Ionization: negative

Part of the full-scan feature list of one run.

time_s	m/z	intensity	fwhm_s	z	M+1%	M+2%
1139	334.801	9.1e0	6	-	-	-
1139	100.933	5.8e0	4	-	-	-
1139	142.904	3.0e0	4	-	-	-
1140	190.930	2.7e1	5	-	-	-
1140	147.888	2.0e0	5	-	-	-
1140	263.868	2.0e1	5	-	-	-
1140	188.933	3.0e0	4	-	-	-
1140	531.754	3.0e0	3	-	-	-
1140	422.761	3.0e0	6	-	-	-
1140	136.867	2.0e0	6	-	-	-
1141	217.866	2.0e1	5	-	-	-
1141	352.854	1.2e1	5	-	-	-
1141	160.884	7.1e0	5	-	-	-
1141	714.629	3.0e0	4	-	-	-
1142	217.858	1.6e1	5	-	-	-
1142	620.021	3.2e0	5	-	-	-
1142	561.656	2.0e0	3	-	-	-
1142	542.705	5.1e0	3	-	-	-
1142	130.892	4.1e0	4	-	-	-
1142	195.920	3.0e0	4	-	-	-
1142	298.823	3.0e0	4	-	-	-
1143	137.010	4.4e1	15	-	-	-
1143	260.852	4.1e0	4	-	-	-
1143	651.629	2.0e0	9	-	-	-
1143	613.669	2.0e0	5	-	-	-
1144	206.972	2.0e1	11	-	-	-
1144	319.758	2.0e0	4	-	-	-
1144	218.864	1.0e1	2	-	-	-
1144	673.610	4.1e0	2	-	-	-
1145	152.897	1.5e1	6	-	-	-
1145	103.916	1.3e1	5	-	-	-
1145	420.787	6.1e0	3	-	-	-
1145	261.869	3.0e0	4	-	-	-
1145	118.996	1.0e1	5	-	-	-
1146	148.907	3.0e0	4	-	-	-
1146	501.754	2.0e0	4	-	-	-
1146	104.922	3.0e0	4	-	-	-
1147	305.890	2.0e0	4	-	-	-
1147	136.915	2.0e0	5	-	-	-
1148	134.984	1.1e1	5	-	-	-
1148	424.759	3.0e0	5	-	-	-
1149	218.870	1.0e1	4	-	-	-
1149	183.015	1.7e1	11	-	-	-
1149	640.686	2.0e0	3	-	-	-
1150	146.942	2.0e1	4	-	-	-
1150	160.892	1.1e1	4	-	-	-
1150	103.922	1.0e1	5	-	-	-
1150	129.937	3.0e0	4	-	-	-
1150	190.930	1.8e1	3	-	-	-
1151	135.899	4.1e0	3	-	-	-
1152	144.898	8.1e0	5	-	-	-
1152	379.793	8.1e0	3	-	-	-
1152	164.900	7.1e0	5	-	-	-
1152	138.004	3.0e0	4	-	-	-
1153	134.988	1.4e1	10	-	-	-
1153	159.891	1.1e1	4	-	-	-
1153	395.755	4.1e0	5	-	-	-
1153	328.843	2.0e0	6	-	-	-
1153	163.884	3.0e0	4	-	-	-
1154	156.888	1.0e1	2	-	-	-
1154	152.896	9.1e0	4	-	-	-
1154	103.949	5.1e0	4	-	-	-
1154	233.898	3.0e0	3	-	-	-
1155	190.925	1.8e1	3	-	-	-
1155	134.984	1.5e1	5	-	-	-
1157	160.891	1.2e1	4	-	-	-
1158	160.899	1.0e1	4	-	-	-
1158	206.921	3.0e0	4	-	-	-
1158	429.813	4.1e0	3	-	-	-
1158	140.896	3.0e0	5	-	-	-
1159	159.898	9.1e0	4	-	-	-
1159	564.714	2.0e0	6	-	-	-
1160	101.943	5.1e0	4	-	-	-
1160	467.766	3.0e0	3	-	-	-
1160	103.953	2.0e0	4	-	-	-
1160	118.993	1.1e1	7	-	-	-
1160	105.935	4.9e0	7	-	-	-
1161	183.016	1.7e1	4	-	-	-
1161	262.854	1.6e1	3	-	-	-
1161	159.893	1.3e1	6	-	-	-
1161	401.799	4.1e0	3	-	-	-
1162	145.931	1.3e1	5	-	-	-
1162	118.942	5.1e0	5	-	-	-
1162	129.933	3.0e0	4	-	-	-
1163	570.714	4.1e0	4	-	-	-
1163	381.777	3.0e0	4	-	-	-
1164	162.985	1.6e1	5	-	-	-
1164	162.894	1.4e1	4	-	-	-
1164	307.854	8.1e0	4	-	-	-
1164	115.922	8.1e0	3	-	-	-
1164	144.901	7.1e0	3	-	-	-
1164	117.933	6.1e0	3	-	-	-
1165	177.859	2.0e0	4	-	-	-
1166	178.977	9.1e0	8	-	-	-
1166	469.785	1.1e1	4	-	-	-
1166	143.900	3.0e0	3	-	-	-
